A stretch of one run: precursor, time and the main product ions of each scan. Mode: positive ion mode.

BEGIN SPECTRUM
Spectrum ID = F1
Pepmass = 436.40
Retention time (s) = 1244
pk 89.0603 24 / pk 133.0857 11 / pk 145.1225 4 / pk 195.1231 4 / pk 237.1457 100
pk 401.2661 4 / pk 419.3716 4
END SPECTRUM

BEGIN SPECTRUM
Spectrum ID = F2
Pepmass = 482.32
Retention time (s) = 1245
pk 89.0602 100 / pk 133.0858 96 / pk 177.1117 50 / pk 178.1157 5 / pk 184.0732 10
pk 239.1493 7 / pk 283.1747 89 / pk 284.1778 6 / pk 327.2881 58 / pk 328.2920 9
END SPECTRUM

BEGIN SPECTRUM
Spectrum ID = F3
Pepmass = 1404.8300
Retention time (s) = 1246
pk 161.8318 3 / pk 1061.6411 4 / pk 1345.8722 100 / pk 1346.8738 73 / pk 1347.8774 40
END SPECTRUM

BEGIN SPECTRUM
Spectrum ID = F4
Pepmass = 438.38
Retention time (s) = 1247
pk 89.0602 35 / pk 133.0859 38 / pk 177.1118 7 / pk 237.1456 100 / pk 238.1493 21
pk 239.1487 47 / pk 240.1513 7 / pk 419.2764 6
END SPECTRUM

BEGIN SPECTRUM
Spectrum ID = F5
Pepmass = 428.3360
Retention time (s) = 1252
pk 92.1066 4 / pk 137.0594 15 / pk 315.2673 9 / pk 333.2780 9 / pk 343.2624 3
pk 361.2729 100 / pk 362.2762 37 / pk 379.2845 11 / pk 380.2871 3
END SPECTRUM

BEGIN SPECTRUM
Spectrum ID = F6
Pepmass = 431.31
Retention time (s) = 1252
pk 246.8009 5 / pk 300.1243 5 / pk 363.2791 24 / pk 377.0492 6 / pk 431.3116 100
END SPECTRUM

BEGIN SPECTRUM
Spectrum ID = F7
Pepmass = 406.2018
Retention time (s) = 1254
pk 195.0922 5 / pk 212.1179 100 / pk 213.1213 15 / pk 313.1425 8 / pk 406.2024 27
END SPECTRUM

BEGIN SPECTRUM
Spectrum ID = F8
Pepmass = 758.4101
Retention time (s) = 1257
pk 69.0705 4 / pk 105.0339 6 / pk 129.0551 4 / pk 191.1064 100 / pk 192.1099 5
pk 405.2258 55 / pk 406.2289 12 / pk 632.3217 3
END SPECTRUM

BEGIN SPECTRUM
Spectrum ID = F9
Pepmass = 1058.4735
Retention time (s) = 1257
pk 149.0232 13 / pk 235.0961 13 / pk 321.1686 100 / pk 383.1133 22 / pk 401.1220 12
pk 469.1856 32 / pk 470.1879 8 / pk 555.2609 30 / pk 703.2720 8 / pk 745.4657 9
END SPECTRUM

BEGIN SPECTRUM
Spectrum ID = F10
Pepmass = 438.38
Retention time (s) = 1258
pk 89.0602 24 / pk 133.0858 29 / pk 237.1454 6 / pk 239.1486 26 / pk 265.1775 6
pk 333.2029 100 / pk 334.2065 28 / pk 401.2667 9 / pk 419.2764 17 / pk 420.2791 7
END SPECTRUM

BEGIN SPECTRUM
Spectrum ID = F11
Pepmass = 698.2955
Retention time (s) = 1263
pk 92.1072 10 / pk 105.0338 100 / pk 191.1065 74 / pk 325.1423 68 / pk 326.1455 7
pk 357.1325 9 / pk 450.0726 5 / pk 534.2256 5 / pk 559.2311 62 / pk 560.2392 20
END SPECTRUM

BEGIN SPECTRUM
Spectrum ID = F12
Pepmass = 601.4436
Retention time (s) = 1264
pk 50.9688 5 / pk 89.0600 12 / pk 133.0322 7 / pk 133.0857 14 / pk 182.1183 9
pk 291.1924 43 / pk 291.2238 7 / pk 546.4204 7 / pk 584.8422 8 / pk 601.4422 100
END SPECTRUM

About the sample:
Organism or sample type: Theonella swinhoei
MS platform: Q Exactive
Preparation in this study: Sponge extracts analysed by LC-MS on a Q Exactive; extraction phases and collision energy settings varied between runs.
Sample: material: sponge tissue
Study: Theonella swinhoei (white chemotype)
